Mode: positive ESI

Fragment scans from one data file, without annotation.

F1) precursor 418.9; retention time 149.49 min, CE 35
MEDIUM, 10-50% | 418.8, 401.2, 375.1, 389.9, 375.9, 394.7, 346.2, 362.1, 374.0, 328.0, 347.9, 274.8, 300.0, 344.1, 301.0, 290.2, 329.1, 395.9, 302.0
TALL, above 50% of base peak | 358.1, 377.3, 400.1

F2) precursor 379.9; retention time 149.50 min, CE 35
MEDIUM, 10-50% | 379.7, 362.1, 267.1, 335.1, 356.8, 361.2, 307.9, 336.2, 291.8, 324.1, 322.1, 339.0, 356.1, 306.0, 337.1, 370.1, 319.1, 351.9, 319.9, 248.9, 273.8
TALL, above 50% of base peak | 323.0

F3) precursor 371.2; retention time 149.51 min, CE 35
SHORT, below 10% | 370.9, 259.1, 352.9, 347.8, 146.9
TALL, above 50% of base peak | 355.2

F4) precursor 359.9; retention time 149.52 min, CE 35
MEDIUM, 10-50% | 243.9, 288.0, 336.0, 319.0, 315.2, 270.9, 285.9, 317.9, 300.2, 343.1, 270.0, 283.1, 239.6, 350.6, 330.8, 299.1
TALL, above 50% of base peak | 359.7, 289.2, 336.8, 341.3, 316.1, 342.1

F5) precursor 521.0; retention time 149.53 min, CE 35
SHORT, below 10% | 502.8, 416.1, 520.8, 417.1, 238.7
MEDIUM, 10-50% | 299.9, 281.0, 282.0, 505.1, 300.9, 283.1, 298.3
TALL, above 50% of base peak | 504.0, 299.0

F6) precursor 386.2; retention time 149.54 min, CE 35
MEDIUM, 10-50% | 326.8, 270.0, 362.8, 341.7, 325.9, 252.1, 322.2, 343.0, 266.1, 345.0, 330.0, 314.0, 344.3, 310.1, 313.1, 327.8, 360.9, 298.1, 315.1, 362.2
TALL, above 50% of base peak | 368.0, 329.0

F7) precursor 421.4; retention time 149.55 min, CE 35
SHORT, below 10% | 346.3, 344.9, 404.0, 348.2, 355.9, 335.8, 411.9
MEDIUM, 10-50% | 331.0, 403.0, 397.5, 349.6, 379.9, 362.8, 317.9, 364.9, 205.0, 316.9, 392.8, 332.9, 360.9, 357.4
TALL, above 50% of base peak | 331.8

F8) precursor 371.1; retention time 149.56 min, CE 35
SHORT, below 10% | 370.8, 352.9, 347.8, 259.0
TALL, above 50% of base peak | 355.1

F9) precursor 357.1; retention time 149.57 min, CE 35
SHORT, below 10% | 329.0, 314.8, 341.2, 283.0, 339.5, 284.2, 114.8, 265.0, 245.1, 271.1, 268.0
MEDIUM, 10-50% | 338.8, 316.0, 269.0, 333.6, 284.9, 313.0, 286.2, 296.9, 267.0
TALL, above 50% of base peak | 356.8, 286.9

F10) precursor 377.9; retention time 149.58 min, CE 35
SHORT, below 10% | 354.9, 349.8, 318.2, 321.0, 353.6, 335.1, 291.3, 261.0, 287.8
MEDIUM, 10-50% | 334.0, 377.8, 265.9, 359.4, 247.9, 360.2, 333.0, 301.1, 304.0, 289.6, 305.9, 271.8
TALL, above 50% of base peak | 322.1

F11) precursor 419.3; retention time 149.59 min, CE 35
MEDIUM, 10-50% | 376.0, 395.7, 374.8, 390.9, 401.8, 361.0, 410.0, 363.0, 361.8, 328.9, 391.9, 343.1, 346.2, 329.9, 377.9, 292.9, 393.0, 330.8, 358.2, 348.1
TALL, above 50% of base peak | 419.0, 401.0

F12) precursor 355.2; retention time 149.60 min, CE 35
SHORT, below 10% | 337.0, 269.0, 344.9, 314.0, 339.2, 328.6, 327.0, 312.9, 330.6, 295.2, 264.8, 268.2
MEDIUM, 10-50% | 267.0, 354.9, 331.8, 310.7
TALL, above 50% of base peak | 284.9
